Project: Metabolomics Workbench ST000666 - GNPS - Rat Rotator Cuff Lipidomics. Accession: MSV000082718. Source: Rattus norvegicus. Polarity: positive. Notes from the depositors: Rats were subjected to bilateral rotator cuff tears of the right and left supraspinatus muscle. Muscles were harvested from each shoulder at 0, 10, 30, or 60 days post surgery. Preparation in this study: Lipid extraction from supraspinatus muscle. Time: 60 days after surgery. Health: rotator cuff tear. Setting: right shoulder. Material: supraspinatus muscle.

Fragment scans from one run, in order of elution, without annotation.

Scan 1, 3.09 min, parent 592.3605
# weak (<25%)
574.3843 / 532.1011 / 451.3405 / 448.3195 / 412.3604 / 299.2933 / 294.3165 / 239.1470 / 201.1098 / 201.0765 / 184.0722
# strong (>25%)
466.4125 / 466.3289 / 449.3839 / 392.2942

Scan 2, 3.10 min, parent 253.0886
# weak (<25%)
253.0886
# strong (>25%)
195.0365 / 116.9689 / 59.0639

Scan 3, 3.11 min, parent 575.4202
# weak (<25%)
517.4318 / 517.2393 / 371.0303 / 353.0430 / 329.0078 / 310.9980 / 310.2704 / 253.0951 / 149.0748
# strong (>25%)
575.4157 / 517.3652 / 499.3551 / 387.3038 / 371.0566 / 195.0358 / 59.0633

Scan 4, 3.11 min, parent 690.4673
# weak (<25%)
632.1761 / 630.1790 / 630.1544 / 617.1769 / 616.1670 / 559.1567 / 517.3690 / 499.3576 / 387.3052 / 371.0572 / 310.2720 / 195.0360
# strong (>25%)
690.4725 / 678.4729 / 618.1852 / 575.4165 / 184.0730

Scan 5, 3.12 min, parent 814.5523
# weak (<25%)
796.5488 / 754.2084 / 690.4731 / 678.4712 / 678.2172 / 632.1718 / 630.1579 / 620.1747 / 618.1822 / 617.1809 / 575.4229 / 499.3563 / 387.3043
# strong (>25%)
814.5585 / 184.0727

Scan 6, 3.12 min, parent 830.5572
# weak (<25%)
812.5433 / 796.5445 / 690.4712 / 618.1857 / 618.0100 / 184.0735
# strong (>25%)
830.5519 / 814.5598

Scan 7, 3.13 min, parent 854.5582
# weak (<25%)
814.5602 / 812.5500 / 796.5459 / 184.0738
# strong (>25%)
854.5479 / 830.5494

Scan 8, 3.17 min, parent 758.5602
# weak (<25%)
698.1638 / 345.3011 / 271.2639 / 253.2537
# strong (>25%)
758.5706 / 327.2908 / 184.0731

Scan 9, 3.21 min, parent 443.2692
# weak (<25%)
383.2467 / 367.2816 / 345.2328 / 341.2372 / 323.2263
# strong (>25%)
443.2687 / 368.2852 / 327.2215 / 309.2107

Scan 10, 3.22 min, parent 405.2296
# weak (<25%)
405.2293 / 364.2538 / 195.0332
# strong (>25%)
341.2350 / 323.2256

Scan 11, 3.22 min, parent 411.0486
# weak (<25%)
411.0476 / 405.2329 / 323.2278
# strong (>25%)
341.2368 / 217.0185

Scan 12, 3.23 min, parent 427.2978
# weak (<25%)
411.0464 / 341.2379 / 323.2278 / 232.9908 / 175.0440
# strong (>25%)
217.0174

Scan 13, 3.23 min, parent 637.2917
# weak (<25%)
619.0143 / 575.4421 / 517.2527 / 496.4030 / 445.0231 / 443.2585 / 442.9890 / 427.3886 / 411.0452 / 405.2322 / 385.2701 / 361.2827 / 347.2664 / 342.9209 / 325.0295 / 323.2319 / 311.0127 / 287.0168 / 269.0037 / 250.9928 / 232.9862 / 175.0457
# strong (>25%)
637.2976 / 577.2769 / 503.2410 / 427.3409 / 427.2946 / 341.2373 / 217.0172

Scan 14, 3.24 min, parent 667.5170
# weak (<25%)
665.4392 / 649.4937 / 637.5076 / 637.4130 / 637.3566 / 637.2997 / 637.2134 / 637.1769 / 619.0137 / 607.5044 / 577.2753 / 517.2595 / 517.2396 / 503.2396 / 496.4204 / 445.0250 / 443.2405 / 443.0052 / 427.3391 / 427.2870 / 411.0500 / 405.2399 / 383.2485 / 345.2327 / 341.2368 / 327.2217 / 325.0329 / 323.2245 / 311.0172 / 309.2105 / 269.0050 / 250.9955 / 232.9800 / 217.0163
# strong (>25%)
667.5170

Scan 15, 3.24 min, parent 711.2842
# weak (<25%)
577.2744 / 503.2410 / 367.2817 / 342.9172 / 341.2401 / 327.2215 / 309.2102
# strong (>25%)
711.2831 / 667.5185 / 445.0218 / 427.0114

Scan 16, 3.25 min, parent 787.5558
# weak (<25%)
711.4719 / 651.1478 / 443.2700 / 383.2489 / 367.2796 / 360.9287 / 342.9174 / 327.2214 / 309.2111 / 184.0724
# strong (>25%)
711.2840 / 667.5189 / 445.0243 / 427.0129

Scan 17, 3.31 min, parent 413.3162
# weak (<25%)
336.2847 / 228.1185 / 217.0175 / 211.1622 / 193.1581 / 175.1588
# strong (>25%)
413.3114 / 353.2318 / 311.0117 / 293.0016 / 250.9935 / 232.9846 / 228.1952 / 211.1684 / 175.1503 / 149.0727 / 59.0623

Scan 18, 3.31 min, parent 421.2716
# weak (<25%)
421.2686 / 413.3645 / 353.2596 / 353.2345 / 326.0453 / 293.0100 / 275.0104 / 250.9913 / 228.1935 / 219.1162 / 211.1701 / 184.0799 / 177.0912 / 175.1438 / 154.9418 / 149.0761 / 146.8734
# strong (>25%)
413.3260 / 413.2623 / 336.2894 / 311.0212 / 269.0057 / 256.9992 / 232.9840 / 193.1573 / 169.0272 / 148.8878 / 59.0637

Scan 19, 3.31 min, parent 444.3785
# weak (<25%)
421.3569 / 421.2811 / 421.2440 / 413.3573 / 413.3194 / 413.2565 / 338.9673 / 336.2886 / 325.3122 / 311.0157 / 275.0141 / 274.9835 / 269.0043 / 250.9918 / 195.0383 / 184.0740 / 169.0254
# strong (>25%)
444.3809 / 59.0629

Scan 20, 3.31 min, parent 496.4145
# weak (<25%)
444.3307 / 421.3352 / 421.2965 / 413.3372 / 413.2939 / 413.2689 / 413.2311 / 394.3629 / 353.2349 / 353.0635 / 342.2370 / 328.2224 / 323.2141 / 311.2966 / 294.2766 / 287.0174 / 275.0069 / 269.0141 / 228.1894 / 184.0719 / 169.0234 / 133.0843
# strong (>25%)
496.4185 / 444.4052 / 444.3755 / 444.2659 / 413.3208 / 311.0193 / 283.1771 / 269.0074

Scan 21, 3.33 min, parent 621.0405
# weak (<25%)
621.0363 / 603.0283 / 565.0845 / 525.3751 / 445.0288 / 427.0111 / 413.3190 / 353.0423 / 329.0107 / 310.9987
# strong (>25%)
565.3651 / 371.0549 / 195.0358

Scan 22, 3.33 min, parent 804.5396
# weak (<25%)
786.5305 / 786.4937 / 744.2805 / 621.1613 / 621.0123 / 603.0337 / 565.0823 / 525.3752 / 444.3947 / 427.0157 / 413.3189 / 413.2727 / 360.9266 / 342.9166 / 329.0092 / 310.9953 / 268.9505 / 195.0352 / 184.0730 / 146.8721
# strong (>25%)
804.5361 / 621.0410 / 565.3643 / 445.0251 / 371.0554

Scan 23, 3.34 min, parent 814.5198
# weak (<25%)
796.5443 / 786.5721 / 786.5257 / 778.5281 / 714.4727 / 674.4452 / 673.5081 / 637.4669 / 621.0466 / 620.1763 / 619.1909 / 603.0376 / 565.0785 / 445.0238 / 427.0173
# strong (>25%)
804.5334 / 565.3652 / 371.0555 / 184.0716

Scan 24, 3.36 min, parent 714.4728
# weak (<25%)
672.1381 / 654.1285 / 616.1776 / 184.0726
# strong (>25%)
714.4708

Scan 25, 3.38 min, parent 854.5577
# weak (<25%)
851.8501 / 836.5421 / 818.5314 / 795.4769 / 714.4720 / 714.1451 / 672.1348 / 618.1832 / 617.1830 / 616.1773 / 184.0727
# strong (>25%)
854.5551

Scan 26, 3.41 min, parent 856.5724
# weak (<25%)
838.5580 / 812.5363 / 184.0729
# strong (>25%)
856.5676 / 830.5519

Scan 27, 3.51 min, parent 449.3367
# weak (<25%)
431.0220 / 408.2835 / 388.9766 / 372.9752 / 366.2002 / 346.9301 / 255.0018 / 195.0357 / 184.0737
# strong (>25%)
59.0634

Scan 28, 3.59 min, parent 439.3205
# weak (<25%)
293.2837 / 275.2739
# strong (>25%)
439.3214 / 310.3121

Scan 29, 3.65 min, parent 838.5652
# weak (<25%)
835.9028 / 820.5474 / 802.5170 / 779.4836 / 697.5023 / 679.4863 / 655.4921 / 653.5461 / 644.2043 / 391.2869 / 279.1601 / 184.0728 / 149.0224
# strong (>25%)
838.5580

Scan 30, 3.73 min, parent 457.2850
# weak (<25%)
449.3368 / 449.2797 / 449.0402 / 449.0055 / 431.0195 / 396.9889 / 383.3320 / 341.2367 / 323.2251 / 314.9857 / 289.0998 / 59.0630
# strong (>25%)
457.2886 / 401.3431 / 401.2241 / 345.1613

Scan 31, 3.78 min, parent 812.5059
# weak (<25%)
794.5351 / 753.4680 / 629.4744 / 618.0047 / 616.1770 / 184.0725
# strong (>25%)
618.1823 / 617.1796

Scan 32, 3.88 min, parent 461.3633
# weak (<25%)
461.3622 / 419.3508 / 301.2878 / 153.0539
# strong (>25%)
336.3263 / 319.3000

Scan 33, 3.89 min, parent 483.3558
# weak (<25%)
466.3912 / 466.3638 / 465.3682 / 465.3074 / 461.4362 / 461.4083 / 461.3202 / 461.2932 / 461.2628 / 444.3109 / 443.3533 / 425.3242 / 425.3096 / 423.3120 / 422.9696 / 419.3684 / 419.3450 / 403.1765 / 396.9834 / 363.2689 / 336.1967 / 315.0522 / 307.2320 / 301.2908 / 289.2438 / 284.1776 / 283.1726 / 237.1537 / 207.0999 / 195.0343 / 153.0560
# strong (>25%)
483.3605 / 461.3665 / 336.3265 / 319.3003 / 59.0625

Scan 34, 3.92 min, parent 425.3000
# weak (<25%)
408.3578 / 407.3833 / 407.3309 / 383.2800 / 382.9766 / 367.2196 / 343.2276 / 296.1143 / 247.1380 / 240.1527 / 238.9999 / 238.1154 / 230.9951 / 227.1947 / 207.1018 / 205.1228 / 205.0851 / 203.1782 / 195.0311 / 184.0748 / 183.9817 / 166.0943 / 165.0886 / 164.9648 / 163.1519 / 151.0749 / 149.1306 / 136.9719 / 109.1003 / 81.0715
# strong (>25%)
408.2337 / 397.3169 / 275.1635 / 182.9763 / 167.0687 / 59.0626

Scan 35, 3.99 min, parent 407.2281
# weak (<25%)
347.2576 / 195.0333 / 164.9660 / 149.0234 / 57.0729
# strong (>25%)
407.2307 / 295.1026 / 182.9771 / 136.9718

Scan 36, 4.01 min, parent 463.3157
# weak (<25%)
456.3930 / 445.3922 / 439.2807 / 421.3295 / 395.3589 / 379.3224 / 369.3823 / 361.3106 / 335.3271 / 324.3241 / 317.3206 / 189.1673
# strong (>25%)
463.3170 / 456.3651 / 439.3403 / 351.3269 / 333.3134 / 315.3068

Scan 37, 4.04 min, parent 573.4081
# weak (<25%)
469.1069 / 429.0607 / 429.0374 / 274.9729 / 237.0873
# strong (>25%)
573.4083 / 195.0360 / 59.0629

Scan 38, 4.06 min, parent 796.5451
# weak (<25%)
778.5328 / 655.4915 / 637.4806 / 184.0726
# strong (>25%)
796.5488 / 756.5233

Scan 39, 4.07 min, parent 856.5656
# weak (<25%)
838.5593 / 756.5268 / 184.0725
# strong (>25%)
856.5706 / 796.5463

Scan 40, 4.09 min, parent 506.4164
# weak (<25%)
506.4240 / 488.4087 / 312.3005 / 279.1605 / 167.0340
# strong (>25%)
391.2861 / 149.0229
